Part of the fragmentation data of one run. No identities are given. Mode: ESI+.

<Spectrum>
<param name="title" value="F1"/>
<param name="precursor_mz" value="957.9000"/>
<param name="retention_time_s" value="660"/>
<mz_array>940.835 658.582 634.582 656.567 684.597 688.628 657.579 633.579 606.552 630.550 660.596 655.559 686.612 632.565 580.534 605.547 687.629 922.824 683.597 629.546 579.531 574.489 631.563 578.519 659.598 604.536 602.522 573.487 628.536 685.617 577.518 601.517 603.530 662.617 576.506 289.251</mz_array>
<intensity_array>100 100 79 66 51 49 48 44 44 35 32 31 29 28 27 26 21 18 18 18 18 16 16 16 16 15 14 13 12 11 10 10 10 8 8 6</intensity_array>
</Spectrum>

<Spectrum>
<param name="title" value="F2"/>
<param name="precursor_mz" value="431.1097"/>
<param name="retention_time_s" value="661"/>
<mz_array>237.083 195.036 116.968 431.110 134.979</mz_array>
<intensity_array>100 75 17 9 3</intensity_array>
</Spectrum>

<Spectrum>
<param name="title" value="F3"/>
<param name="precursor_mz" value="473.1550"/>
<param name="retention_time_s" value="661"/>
<mz_array>237.083 195.035 116.968 279.091 473.157 134.981</mz_array>
<intensity_array>100 74 15 14 13 4</intensity_array>
</Spectrum>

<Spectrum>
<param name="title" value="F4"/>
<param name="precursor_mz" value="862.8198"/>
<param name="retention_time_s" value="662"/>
<mz_array>862.812 591.571 589.553 563.535 577.518 845.796 565.556 575.504 537.522 547.473 617.579 619.601 603.533 549.496 561.513</mz_array>
<intensity_array>100 73 71 53 18 16 12 10 6 5 5 5 4 3 3</intensity_array>
</Spectrum>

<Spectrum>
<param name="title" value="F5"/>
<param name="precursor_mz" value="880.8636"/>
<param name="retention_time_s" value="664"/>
<mz_array>579.532 607.564 551.503 635.596 523.471 495.439 877.998 593.549</mz_array>
<intensity_array>100 86 43 11 6 4 3 2</intensity_array>
</Spectrum>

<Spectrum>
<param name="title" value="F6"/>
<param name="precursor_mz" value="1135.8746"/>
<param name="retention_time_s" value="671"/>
<mz_array>1135.870 195.036 977.851 941.835 116.968 990.862 989.841 965.832</mz_array>
<intensity_array>100 73 4 3 3 3 2 2</intensity_array>
</Spectrum>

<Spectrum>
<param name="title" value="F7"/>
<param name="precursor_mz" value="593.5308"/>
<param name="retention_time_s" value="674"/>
<mz_array>591.780 340.393 341.397 284.331 285.333</mz_array>
<intensity_array>100 16 16 15 11</intensity_array>
</Spectrum>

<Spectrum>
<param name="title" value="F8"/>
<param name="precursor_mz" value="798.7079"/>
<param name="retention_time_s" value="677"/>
<mz_array>369.352 798.707 411.046 217.019 605.075 781.680 161.132 147.117</mz_array>
<intensity_array>100 56 23 12 7 5 2 2</intensity_array>
</Spectrum>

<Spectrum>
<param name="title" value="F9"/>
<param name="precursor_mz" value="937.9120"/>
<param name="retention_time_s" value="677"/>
<mz_array>664.621 663.618 636.593 637.602 662.614 638.603 635.587 551.494 552.499 607.553 579.524 553.507 608.559 665.634 666.637 580.527 550.488 578.521 634.583 606.551 692.651 691.651 554.510 661.614 609.568 920.856 525.478 581.537 524.473 549.484 934.875 610.575 690.645 582.544 577.517 633.577</mz_array>
<intensity_array>100 98 53 51 44 42 41 33 32 29 28 27 25 21 20 20 20 18 18 16 16 15 13 8 7 7 7 6 6 6 5 5 5 5 4 4</intensity_array>
</Spectrum>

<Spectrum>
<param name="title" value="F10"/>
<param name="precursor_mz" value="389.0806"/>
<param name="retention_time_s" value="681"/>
<mz_array>195.037 116.968 371.056 134.979</mz_array>
<intensity_array>100 32 19 5</intensity_array>
</Spectrum>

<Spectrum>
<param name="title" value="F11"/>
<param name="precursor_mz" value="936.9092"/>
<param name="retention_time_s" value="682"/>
<mz_array>663.620 665.633 550.490 662.614 664.631 551.493 637.603 636.598 549.487 691.649 635.588 690.643 578.522 661.609 579.525 634.580 607.556 522.460 606.551 523.463 577.518 552.506 521.456 553.508 633.578 605.549 919.869 689.645 933.860 692.662 693.670 524.468</mz_array>
<intensity_array>100 85 67 66 59 55 39 33 27 26 24 18 18 17 14 14 11 11 9 7 6 5 5 4 4 3 3 3 3 3 3 2</intensity_array>
</Spectrum>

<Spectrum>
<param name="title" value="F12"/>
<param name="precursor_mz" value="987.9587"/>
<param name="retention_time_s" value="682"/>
<mz_array>688.628 716.660 687.626 576.505 604.536 575.503 603.533 715.657 970.883 714.645 690.646 662.614 689.641 578.521 713.640 602.520 660.598 577.517 984.732 601.518 686.612 661.611 632.563 659.595 952.870 606.548 685.612</mz_array>
<intensity_array>100 57 57 43 41 33 28 24 21 19 19 8 8 8 8 7 6 6 5 5 5 4 3 3 3 3 2</intensity_array>
</Spectrum>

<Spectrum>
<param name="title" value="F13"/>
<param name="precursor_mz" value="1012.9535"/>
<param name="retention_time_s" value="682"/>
<mz_array>713.641 715.657 601.517 603.533 687.626 995.895 629.548 741.671 685.610 739.654 631.558 575.501 991.860 711.624 977.878 605.549 659.594 1009.674 657.580 339.288</mz_array>
<intensity_array>100 43 40 35 34 29 22 15 9 6 5 4 3 3 3 3 3 3 2 2</intensity_array>
</Spectrum>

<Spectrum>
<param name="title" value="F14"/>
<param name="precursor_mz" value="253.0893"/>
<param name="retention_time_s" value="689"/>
<mz_array>195.036 116.968 59.063 253.089 134.978 88.937 114.953 193.002 152.990</mz_array>
<intensity_array>100 77 43 11 7 3 3 3 3</intensity_array>
</Spectrum>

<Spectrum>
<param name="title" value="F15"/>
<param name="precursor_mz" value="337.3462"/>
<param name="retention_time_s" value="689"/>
<mz_array>337.345 279.092 195.037 59.063 196.043 237.083 116.967 238.091 201.048 319.334 277.032 57.076 95.090 143.124 111.120 126.094 81.071 101.110 85.101 71.088 254.989 107.965 174.918 55.057 319.223 279.008 67.057 267.273 216.966 81.085 156.979 69.068 83.086</mz_array>
<intensity_array>100 28 13 12 11 9 9 8 6 5 4 4 4 3 3 2 2 2 2 2 2 1 1 1 1 1 1 1 1 1 1 1 1</intensity_array>
</Spectrum>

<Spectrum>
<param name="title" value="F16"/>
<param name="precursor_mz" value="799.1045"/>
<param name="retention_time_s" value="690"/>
<mz_array>411.046 217.018 605.073 799.103 587.064 393.033</mz_array>
<intensity_array>100 61 30 17 5 3</intensity_array>
</Spectrum>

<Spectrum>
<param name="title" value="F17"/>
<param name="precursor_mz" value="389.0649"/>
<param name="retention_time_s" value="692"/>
<mz_array>195.036 116.968 371.054 389.065 134.979 152.988</mz_array>
<intensity_array>100 31 19 6 4 2</intensity_array>
</Spectrum>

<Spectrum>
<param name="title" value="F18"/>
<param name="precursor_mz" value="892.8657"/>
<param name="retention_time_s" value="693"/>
<mz_array>619.600 892.858 621.616 593.582 875.839 577.518 549.485 647.633 591.571</mz_array>
<intensity_array>100 77 61 35 14 10 10 9 2</intensity_array>
</Spectrum>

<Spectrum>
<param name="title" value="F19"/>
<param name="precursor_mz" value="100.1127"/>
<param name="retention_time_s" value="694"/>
<mz_array>55.058 83.088 100.114 53.042</mz_array>
<intensity_array>100 76 51 4</intensity_array>
</Spectrum>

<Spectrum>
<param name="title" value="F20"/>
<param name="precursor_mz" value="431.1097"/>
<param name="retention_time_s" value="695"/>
<mz_array>237.083 195.036 116.968 431.112 134.977</mz_array>
<intensity_array>100 71 18 7 4</intensity_array>
</Spectrum>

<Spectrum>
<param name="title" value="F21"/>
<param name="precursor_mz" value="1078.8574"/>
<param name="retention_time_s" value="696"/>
<mz_array>1078.853 993.874 1020.905 996.886 1034.875</mz_array>
<intensity_array>100 94 8 8 4</intensity_array>
</Spectrum>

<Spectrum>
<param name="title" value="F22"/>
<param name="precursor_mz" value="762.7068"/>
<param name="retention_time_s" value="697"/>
<mz_array>369.351 762.713 184.072 383.368 577.518 185.076 301.284 381.361 745.673 620.694 161.132 147.118 186.079 257.229 620.720 203.178 624.359</mz_array>
<intensity_array>100 67 44 18 8 7 6 6 5 5 5 5 5 3 3 3 2</intensity_array>
</Spectrum>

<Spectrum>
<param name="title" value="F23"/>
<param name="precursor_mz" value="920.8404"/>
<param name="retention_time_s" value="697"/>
<mz_array>920.841 621.560 649.590 623.576 647.576 620.705 367.336 675.605 369.353 595.551 646.621</mz_array>
<intensity_array>100 83 42 21 20 8 4 4 3 2 2</intensity_array>
</Spectrum>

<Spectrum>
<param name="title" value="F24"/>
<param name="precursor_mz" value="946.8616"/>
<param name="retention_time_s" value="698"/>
<mz_array>946.855 647.573 649.590 620.701 621.561 675.604 623.579 367.337 673.587 365.322 929.832</mz_array>
<intensity_array>100 68 43 22 15 15 6 3 2 1 1</intensity_array>
</Spectrum>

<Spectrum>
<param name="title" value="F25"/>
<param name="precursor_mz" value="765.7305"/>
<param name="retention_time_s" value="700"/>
<mz_array>765.722 369.350 59.063 580.536 468.414 410.373 624.542 370.352 184.075 149.130</mz_array>
<intensity_array>100 35 18 15 7 6 6 3 2 2</intensity_array>
</Spectrum>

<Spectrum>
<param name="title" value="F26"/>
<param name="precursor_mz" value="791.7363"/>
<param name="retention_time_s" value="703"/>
<mz_array>791.735 733.552 59.063 621.711 606.554 184.075 650.518 733.797 620.695 732.666 732.545 748.468 520.438 195.035 620.734 185.079 383.364 731.627 609.827 592.380 411.395 732.641 548.461 410.400 371.365 607.687 605.556 339.283 586.831 773.542 164.006 423.389 411.420 409.396 369.345 761.522</mz_array>
<intensity_array>100 31 23 18 17 10 7 6 5 4 3 3 2 2 2 2 2 1 1 1 1 1 1 1 1 1 1 1 1 1 1 1 1 1 1 1</intensity_array>
</Spectrum>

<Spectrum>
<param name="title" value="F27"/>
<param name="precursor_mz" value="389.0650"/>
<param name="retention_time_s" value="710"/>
<mz_array>195.036 116.968 371.053 389.064 134.979</mz_array>
<intensity_array>100 30 18 5 4</intensity_array>
</Spectrum>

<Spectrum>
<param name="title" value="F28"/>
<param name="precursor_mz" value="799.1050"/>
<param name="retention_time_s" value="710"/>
<mz_array>411.046 217.018 605.075 799.101 393.035 587.066</mz_array>
<intensity_array>100 57 29 14 3 3</intensity_array>
</Spectrum>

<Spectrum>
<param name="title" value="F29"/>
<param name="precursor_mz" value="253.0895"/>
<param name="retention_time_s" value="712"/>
<mz_array>195.036 116.969 59.063 253.090 134.978 88.938 152.989 114.952 193.004</mz_array>
<intensity_array>100 79 48 11 7 4 3 3 2</intensity_array>
</Spectrum>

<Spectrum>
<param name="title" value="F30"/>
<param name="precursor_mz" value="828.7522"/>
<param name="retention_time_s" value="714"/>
<mz_array>369.351 592.675 634.723 811.726</mz_array>
<intensity_array>100 56 32 5</intensity_array>
</Spectrum>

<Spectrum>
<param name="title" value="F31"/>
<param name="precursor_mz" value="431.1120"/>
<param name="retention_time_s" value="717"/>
<mz_array>237.083 195.035 116.968 431.106 134.979</mz_array>
<intensity_array>100 69 16 6 3</intensity_array>
</Spectrum>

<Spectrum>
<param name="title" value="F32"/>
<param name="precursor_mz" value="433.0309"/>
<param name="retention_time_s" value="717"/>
<mz_array>238.999 195.035 433.025 239.087 237.085 416.265 238.088 217.014 196.033 116.971 262.985 314.998 263.058 239.120 177.027 268.996 134.981 217.102 197.042 186.999 345.066 149.027 314.978 98.982 75.002</mz_array>
<intensity_array>100 29 26 26 22 20 13 13 10 10 7 7 6 6 5 5 5 4 4 4 4 4 3 3 3</intensity_array>
</Spectrum>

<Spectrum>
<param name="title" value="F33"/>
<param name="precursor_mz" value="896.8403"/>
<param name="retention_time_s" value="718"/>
<mz_array>623.572 896.836 836.636 595.550 369.346 651.599 367.334 649.736 468.294</mz_array>
<intensity_array>100 69 10 7 6 4 4 2 2</intensity_array>
</Spectrum>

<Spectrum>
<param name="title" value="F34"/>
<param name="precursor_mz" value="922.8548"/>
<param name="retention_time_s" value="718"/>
<mz_array>922.853 623.573 649.588 621.563 651.608 367.331 369.354 905.838</mz_array>
<intensity_array>100 91 77 19 9 5 3 2</intensity_array>
</Spectrum>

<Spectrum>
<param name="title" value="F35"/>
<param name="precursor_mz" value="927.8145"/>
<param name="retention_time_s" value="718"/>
<mz_array>927.815 649.738 648.738 733.552 645.553 648.768 732.557 881.712 602.536</mz_array>
<intensity_array>100 53 22 4 3 2 2 2 1</intensity_array>
</Spectrum>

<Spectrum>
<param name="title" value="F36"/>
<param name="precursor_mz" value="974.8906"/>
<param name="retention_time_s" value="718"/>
<mz_array>974.889 675.606 648.735 649.588 623.573 701.620 647.576 621.567 780.537 703.639 677.616 651.601 367.340 687.605 549.487 201.161 673.576</mz_array>
<intensity_array>100 62 38 30 9 6 5 4 4 4 3 3 3 2 2 1 1</intensity_array>
</Spectrum>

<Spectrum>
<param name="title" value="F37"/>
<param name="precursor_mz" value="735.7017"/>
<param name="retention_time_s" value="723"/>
<mz_array>735.698 369.349 447.422 184.075 459.421 595.553 287.276 433.405 149.131 185.077 367.364 623.575 609.535 555.514 349.341 175.149 243.206 367.344 610.251 217.193 313.280 193.192 508.906 459.408 135.120 147.118 637.511 257.242 369.381 541.493</mz_array>
<intensity_array>100 41 9 9 5 4 3 3 3 3 2 2 2 2 2 1 1 1 1 1 1 1 1 1 1 1 1 1 1 1</intensity_array>
</Spectrum>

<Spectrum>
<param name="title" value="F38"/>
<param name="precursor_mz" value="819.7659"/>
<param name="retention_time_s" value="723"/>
<mz_array>819.765 649.738 761.600 59.063 548.464 761.574 369.354 732.548 649.771 648.723 547.468 648.745 759.684 761.549 576.509 546.477 634.574 184.070 184.087 760.557 287.278 575.500 548.494 89.062 550.501 520.442</mz_array>
<intensity_array>100 57 36 24 15 14 13 12 11 10 10 9 9 8 7 6 6 5 4 3 3 3 3 2 1 1</intensity_array>
</Spectrum>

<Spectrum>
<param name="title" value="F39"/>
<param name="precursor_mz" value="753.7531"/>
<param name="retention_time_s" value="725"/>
<mz_array>370.355 369.352 161.132 736.698 147.118</mz_array>
<intensity_array>100 93 3 3 2</intensity_array>
</Spectrum>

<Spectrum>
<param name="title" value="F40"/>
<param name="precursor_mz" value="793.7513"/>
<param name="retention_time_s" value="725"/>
<mz_array>793.750 59.063 522.470 369.353 548.478 550.486 410.391 758.642 652.521 791.212 733.453 652.539 521.443</mz_array>
<intensity_array>100 28 4 3 3 2 2 2 1 1 1 1 1</intensity_array>
</Spectrum>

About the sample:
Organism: Homo sapiens
Material: cultured liver cells
Strain: HepG2
Method: positive mode QTOF
Title: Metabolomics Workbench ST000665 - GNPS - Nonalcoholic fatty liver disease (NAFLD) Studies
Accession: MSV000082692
